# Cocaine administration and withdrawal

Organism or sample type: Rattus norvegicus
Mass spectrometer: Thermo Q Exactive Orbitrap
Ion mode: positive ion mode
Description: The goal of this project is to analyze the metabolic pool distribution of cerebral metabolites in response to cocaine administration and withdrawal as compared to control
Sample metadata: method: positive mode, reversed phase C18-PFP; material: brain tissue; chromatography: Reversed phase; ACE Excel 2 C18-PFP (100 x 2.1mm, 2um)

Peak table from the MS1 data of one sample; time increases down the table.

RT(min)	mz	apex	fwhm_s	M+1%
0.63	84.2	3.6e5	1	-
0.63	197.2	2.0e5	1	-
0.63	100.1	1.8e5	1	-
0.64	175.2	8.0e6	1	9
0.64	156.2	1.8e6	2	8
0.64	170.2	3.1e5	1	-
0.64	329.8	2.4e5	2	-
0.64	266.3	2.2e5	1	-
0.64	104.2	2.1e7	1	5
0.64	224.2	7.1e5	1	-
0.64	318.2	1.5e5	1	-
0.65	151.1	5.6e5	2	-
0.65	215.0	3.3e5	2	-
0.65	133.2	1.7e5	1	-
0.65	90.1	2.2e7	2	4
0.65	216.1	5.9e5	2	11
0.65	179.0	5.7e5	1	-
0.65	184.1	4.4e5	2	-
0.66	258.1	5.4e6	2	10
0.66	277.0	9.4e5	2	13
0.66	270.0	5.7e5	2	13
0.66	276.3	3.7e5	2	-
0.66	208.9	1.8e5	3	14
0.67	148.1	9.3e6	2	7
0.67	162.2	4.0e6	1	9
0.67	120.1	2.7e6	2	12
0.67	327.5	3.3e5	2	12
0.67	306.9	3.2e5	2	11
0.67	132.2	2.5e5	2	-
0.67	299.8	2.1e5	3	-
0.67	334.8	4.2e5	3	13
0.67	300.0	1.7e5	3	11
0.67	291.1	1.6e5	2	22
0.68	198.1	6.6e5	3	9
0.68	252.1	6.2e5	3	10
0.68	327.8	2.4e5	3	17
0.68	248.1	1.9e5	2	-
0.68	349.9	1.5e5	2	21
0.69	166.1	1.6e6	2	9
0.69	285.9	1.3e6	2	8
